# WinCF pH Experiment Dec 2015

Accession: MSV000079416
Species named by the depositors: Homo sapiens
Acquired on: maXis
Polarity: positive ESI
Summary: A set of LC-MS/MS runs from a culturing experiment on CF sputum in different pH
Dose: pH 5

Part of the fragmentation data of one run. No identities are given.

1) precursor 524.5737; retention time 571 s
Strong, 15-100%: [188.0711 254.2838 268.3060 282.3229 521.5678 522.3671 522.5825 524.5776]
Weak, 0-15%: [112.1308 145.0229 174.1434 179.1022 179.1767 186.1377 203.1773 227.0834 235.1249 244.2158 258.2712 266.2941 267.1252 268.2862 269.3018 273.2882 281.2491 284.2911 287.3159 296.2875 339.2707 354.1466 371.3311 436.2654 507.5666 521.3842 522.4111 522.4671]

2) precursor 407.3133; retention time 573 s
Strong, 15-100%: [96.0784 107.0796 111.0781 135.1187 142.1304 145.0173 149.0209 156.1465 158.1451 164.0999 172.1623 184.0691 186.2217 187.1498 194.1018 222.1425 222.2166 225.1004 242.2891 249.2450 251.0466 251.1726 252.2481 264.2645 265.1100 265.2739 298.2121 302.2147 307.2988 312.3305 326.2329 359.2811 374.3425 392.3429 405.1727 405.3008]

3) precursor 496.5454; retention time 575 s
Strong, 15-100%: [109.1001 254.2761 268.2930 478.5142 494.5592 496.5411]
Weak, 0-15%: [116.0498 118.0780 132.1032 143.1134 171.0296 173.1288 174.0193 175.0199 175.1409 184.0759 207.0826 208.1654 214.2176 226.2579 234.1585 242.2459 244.2612 255.2820 257.2136 258.2762 271.3088 312.3236 354.3433 359.1645 383.2219 383.3737 394.3736 395.3810 452.3029 494.4534]

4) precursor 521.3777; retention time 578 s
Strong, 15-100%: [100.1103 108.0837 133.0975 146.1542 151.1420 169.0412 173.1339 219.1217 225.0824 226.2561 241.2143 250.0679 268.2940 282.3143 284.2780 291.1380 335.2020 352.3102 399.3125 399.3872 401.3443 404.1209 459.3414 459.4021 460.3437 460.3925 461.3652 462.3643 477.3355 478.5125 506.5891 518.3284 518.5004 519.3596 519.4103 521.3832]

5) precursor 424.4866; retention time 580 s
Strong, 15-100%: [123.1124 135.1171 422.3747 424.4876]
Weak, 0-15%: [105.0758 124.1225 139.0763 160.0742 184.0714 213.2364 214.1023 227.0834 228.2749 242.2811 251.1834 264.2613 265.2862 285.2372 287.2755 301.1010 303.3439 308.3363 310.3118 312.2689 321.2805 327.2372 358.1422 367.3540 372.2895 378.4211 379.2800 389.2561 410.2929 419.3096 422.3314 422.8668]

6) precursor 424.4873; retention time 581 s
Strong, 15-100%: [172.2023 184.0697 422.3267 424.4878]
Weak, 0-15%: [98.0924 113.0991 113.1139 132.1001 137.1303 138.0630 149.1285 161.1298 163.1523 164.1136 183.0641 186.2110 199.1426 202.1585 213.0970 216.1813 228.2639 232.1138 233.2327 236.0220 242.9314 267.1480 270.2176 270.3222 271.3167 280.2932 300.1153 311.1879 321.2378 366.1091 415.7106 422.5112]

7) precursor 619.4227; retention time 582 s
Strong, 15-100%: [97.1164 127.1057 133.0844 166.1700 317.3198 499.3735 499.4132 559.3920 559.4428 561.4380 619.4236]
Weak, 0-15%: [117.0913 123.1190 125.0944 146.9805 150.1084 173.1375 175.1049 240.2062 251.1424 273.2587 282.2703 298.9730 303.2332 335.1821 339.2049 342.3205 343.1706 425.2945 494.5371 501.4221 503.4184 548.3026 565.1082 617.3271 617.4518]

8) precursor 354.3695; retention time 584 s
Strong, 15-100%: [284.2898 285.3006 312.3264 354.3669]
Weak, 0-15%: [95.0891 97.0982 100.0725 102.0891 109.1004 113.0921 116.1054 134.9985 158.1507 159.1541 189.0636 191.1028 193.1197 197.1323 198.0852 204.0611 207.1225 219.1275 228.1948 256.1050 256.1369 256.2673 264.2592 265.2522 268.3044 282.2619 284.0951 291.2261 300.2867 314.2022 321.1575 352.3633]

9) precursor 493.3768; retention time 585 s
Strong, 15-100%: [124.0841 258.2774 268.2914 294.3183 405.3234 406.3244 433.3153 434.3268 451.3318 452.3347]
Weak, 0-15%: [133.0951 134.1084 147.1147 169.0179 176.0548 184.0718 209.0696 233.1737 247.1965 263.1745 270.2813 287.3108 299.0881 334.3435 407.3448 422.3820 431.2325 436.4041 459.8167 463.3874 464.3550 477.4909 491.2960 491.4413 491.5061 491.5502]

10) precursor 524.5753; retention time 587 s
Strong, 15-100%: [270.2740 282.3059 283.2608 522.5925 524.5768]
Weak, 0-15%: [139.1511 165.1233 166.1672 177.0857 195.1342 222.2174 252.2553 254.3150 271.2845 272.2970 273.2418 284.2589 284.7099 286.3163 287.3289 296.3384 324.3553 325.3012 333.2589 337.2267 391.3684 393.4359 402.3381 449.1516 462.3562 462.4099 478.5404 479.3105 481.4629 483.3798 506.5704]

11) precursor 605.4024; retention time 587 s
Strong, 15-100%: [225.0732 605.3977]
Weak, 0-15%: [97.0986 109.1054 122.0997 125.1298 142.0267 151.0766 153.0623 161.0614 177.1651 194.1191 207.0502 216.9123 226.1942 227.0775 229.1548 311.2400 313.1649 321.1375 335.2528 351.2043 354.2322 378.3044 381.1440 411.2754 449.4255 475.4101 493.2678 494.2879 513.4359 545.3835 545.4743 602.4387 603.4208 603.4719]

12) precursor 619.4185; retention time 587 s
Strong, 15-100%: [122.0711 124.0919 149.1307 153.0574 166.0826 205.0515 235.1246 255.2002 324.7922 401.4247 424.4988 509.1700 519.4263 533.2543 559.3926 559.4103 562.4610 575.4036 617.4144 617.4559 619.4180]
Weak, 0-15%: [101.0577 155.1129 184.0711 204.0734 229.0555 245.2292 264.2571 267.2775 345.3611 354.3631 395.2004 441.4021 501.4234 502.4278 522.5618]

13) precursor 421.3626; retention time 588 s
Strong, 15-100%: [133.0636 137.0928 147.1201 149.0242 149.8428 150.0290 162.0418 162.1380 168.1333 177.0408 180.1010 184.0684 186.0859 194.1560 209.0734 214.2519 231.2148 232.1680 238.0692 239.0856 251.0746 253.0927 255.2320 258.2741 268.1688 284.1969 308.1508 309.1532 310.1537 340.3476 359.3277 374.1246 390.3466 402.4019 403.3795 419.3472]

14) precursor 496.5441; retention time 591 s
Strong, 15-100%: [254.2822 268.3011 496.5436]
Weak, 0-15%: [95.0877 120.9821 124.1047 133.1004 161.1145 165.1588 177.0939 207.2065 209.1771 210.1789 227.2481 240.2610 241.2794 244.1007 244.2680 255.2864 258.2774 267.2063 282.3152 283.3157 286.3083 287.3157 403.2043 408.9529 433.3200 436.4562 452.3321 457.3096 477.4776 478.5291 494.5046 494.5233 494.5510]

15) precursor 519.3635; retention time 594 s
Strong, 15-100%: [408.2306 472.4356 517.4194 519.3649]
Weak, 0-15%: [95.0466 111.0824 135.0796 135.1188 166.0822 166.1642 174.0482 186.0854 216.9322 266.0886 279.1681 280.2852 303.3599 316.2957 318.3107 325.3362 336.6708 339.3059 349.2390 398.3831 401.3527 407.2425 409.2489 423.2329 459.3936 460.4869 461.3437 468.4386 516.4078 516.5157 517.3190 517.3679]

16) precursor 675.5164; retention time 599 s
Strong, 15-100%: [321.2353 377.2642 518.4128 672.6266 673.4979 675.5162]
Weak, 0-15%: [95.0835 113.1304 126.1009 139.0805 149.0273 150.0251 245.1789 247.2314 263.0847 286.3026 307.2087 308.1327 311.2428 314.2874 321.1475 321.6999 322.3203 347.2470 355.2761 357.2761 398.2406 405.3374 421.3540 438.4923 463.3499 476.3719 517.5331 525.5916 608.5854 673.6457]

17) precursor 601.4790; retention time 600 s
Strong, 15-100%: [165.1127 225.0947 286.3112 321.2406 322.2395 371.3450 599.4322 601.4798]
Weak, 0-15%: [135.0034 146.0560 150.1005 164.0034 169.1604 179.0590 191.0631 201.1386 243.1907 255.2854 260.2484 271.1454 281.1247 301.1378 301.1619 303.2354 305.2986 323.2456 323.3028 332.3261 339.1522 339.3023 404.3773 407.3370 440.4300 469.3643 538.5916 599.5154]

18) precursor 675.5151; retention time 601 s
Strong, 15-100%: [675.5151]
Weak, 0-15%: [101.0556 143.0850 144.1189 149.0232 165.1077 166.1001 178.0921 270.2787 279.1484 292.2863 293.2285 313.2775 335.2209 338.3621 339.1268 339.2769 341.3012 397.3684 420.3550 421.3623 450.1204 462.4262 523.9478 544.3651 553.4238 602.6124 613.4603 616.4482 627.4689 641.4794 672.5106 672.5578 673.4165 673.4962 673.7364]

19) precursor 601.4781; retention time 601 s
Strong, 15-100%: [321.2356 601.4816]
Weak, 0-15%: [116.0864 125.0918 161.0611 179.0644 197.1886 201.1556 209.1363 217.0642 221.2047 226.9509 265.1817 283.3257 286.3049 287.3116 308.2899 318.2224 322.2402 323.2315 323.3245 325.3221 339.2989 349.3657 365.1424 394.3506 410.3721 441.3486 461.3752 463.4040 502.4626 515.4144 535.4234 536.4303 557.5046 599.4902]

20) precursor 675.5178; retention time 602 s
Strong, 15-100%: [673.4943 673.5081 675.5174]
Weak, 0-15%: [98.0726 107.0863 111.1205 124.0820 143.0854 144.1121 149.0871 150.1010 165.1107 166.0828 229.1248 236.1256 237.2450 258.2765 267.1153 279.1458 286.3080 289.1584 293.2190 307.1886 313.2691 331.1287 338.2971 377.2498 377.3541 387.2932 475.3758 553.4345 578.5273 599.4167 618.4351 628.4717 672.6033]

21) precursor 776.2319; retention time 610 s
Strong, 15-100%: [184.0704 223.0622 297.0808 298.0763 299.0639 355.0723 359.0282 371.0992 373.1030 374.0826 429.0924 438.5014]
Weak, 0-15%: [124.9965 165.1158 185.0744 216.1344 260.1691 343.2257 357.0480 357.0788 360.0050 361.0409 361.2790 364.3120 446.1322 490.7686 499.9628 510.5845 573.5892 631.6055 633.6017 634.5712 661.6281 731.5005 773.6169 774.6073]

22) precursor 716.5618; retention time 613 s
Strong, 15-100%: [107.0857 122.1102 130.0851 155.0999 164.0108 181.1128 184.0696 188.1028 249.1194 264.2657 272.2515 272.2951 283.2983 431.4019 434.3550 438.5009 497.2810 507.4932 518.4860 519.4844 536.5112 537.4909 575.4951 578.5198 579.5148 670.4165]
Weak, 0-15%: [166.0897 180.1003 184.1108 229.1629 265.2615 281.1775 297.1317 308.8689 339.2833 698.5627]

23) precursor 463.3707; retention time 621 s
Strong, 15-100%: [91.0564 114.0880 124.0864 135.0055 135.0609 165.1291 171.1399 181.0808 194.1655 196.1233 214.2437 224.1700 233.0554 238.2217 239.0970 242.2780 255.2215 265.2038 275.1665 287.3043 319.3007 324.2145 335.1948 367.3254 401.3682 403.3820 407.2321 408.1674 417.2947 417.3313 418.3025 420.1300 461.2905 461.3668 461.4321 461.4792]

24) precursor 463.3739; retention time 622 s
Strong, 15-100%: [107.0863 123.1167 125.0076 127.1482 161.1333 167.1811 177.1282 188.1064 242.2778 243.1605 251.1170 268.2927 284.2909 320.3082 324.3233 339.2008 346.2115 362.3338 370.1866 375.1715 376.3430 400.3550 401.3328 404.3683 415.3414 416.3225 423.3407 435.2317 444.3911 448.5160 449.2025 460.4288 461.3139 461.3575 461.3876 463.3757]

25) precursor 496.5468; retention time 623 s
Strong, 15-100%: [268.2941 496.5496]
Weak, 0-15%: [125.0881 132.1051 135.1129 137.0981 147.1152 158.9674 172.1115 187.0365 189.1664 212.1079 223.1498 226.2557 233.0797 233.1301 240.2656 241.2740 245.2645 254.2832 255.2882 258.2764 259.2894 261.2581 262.2680 269.3050 272.2955 282.3120 338.3702 421.3893 429.3385 441.2134 478.5338 479.5377 494.4116 494.5623]

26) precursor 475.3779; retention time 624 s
Strong, 15-100%: [124.0874 133.0756 133.0939 141.0585 154.1297 155.0047 162.0500 167.1097 167.1560 170.0936 170.1896 185.1523 189.1090 193.0882 219.2147 222.1235 223.0815 286.2999 291.2116 296.0146 317.2320 347.1900 362.2291 367.0807 389.3551 419.2753 435.3553 436.3455 436.3787 441.3930 450.4310 460.4091 473.3103 473.3922 473.4800 475.3794]

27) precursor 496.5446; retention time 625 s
Strong, 15-100%: [496.5462]
Weak, 0-15%: [100.1089 102.0394 111.1122 120.0394 123.0396 132.1069 212.1085 215.0856 226.2505 233.0815 240.2660 241.2815 244.2594 254.2831 256.3078 258.2786 259.1441 268.2971 269.3027 272.2848 282.3141 284.3097 286.3095 310.3537 336.3585 337.1611 422.3953 429.3306 430.3354 453.3414 457.3671 478.5367 479.5397 482.4062 494.5600]

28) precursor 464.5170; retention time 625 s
Strong, 15-100%: [96.0828 122.0954 123.0462 124.0861 161.0944 171.1448 178.1696 289.0944 335.3676 373.2182 376.3532 439.8894 445.4062 461.4363 462.4046 462.4598 464.5175]
Weak, 0-15%: [123.9387 162.9923 164.0753 166.1290 167.1143 195.0095 239.1289 240.2706 241.0233 243.2834 246.1051 251.1203 265.1501 347.2953 385.2773 405.2668 417.3780 423.3625 462.4937]

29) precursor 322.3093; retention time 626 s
Strong, 15-100%: [322.3075]
Weak, 0-15%: [97.0570 98.0732 109.0687 109.1019 110.0674 111.0792 124.0832 133.1006 137.0564 143.0845 145.1026 148.0726 149.0151 149.1000 152.1129 170.0706 191.0690 196.1642 201.0698 202.0124 205.1894 207.1017 212.1356 213.0806 239.1086 240.1148 255.1764 263.1514 265.0931 279.1340 280.2977 281.1371 294.7920 320.1819]

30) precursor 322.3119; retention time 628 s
Strong, 15-100%: [322.3123]
Weak, 0-15%: [97.0562 105.0642 110.0614 128.1215 149.1269 160.1179 163.1177 178.1203 228.1495 228.2336 231.1802 237.1088 238.1569 252.1783 265.1129 278.0759 282.1517 300.0275 303.1588 305.1488 320.2143 320.2992]
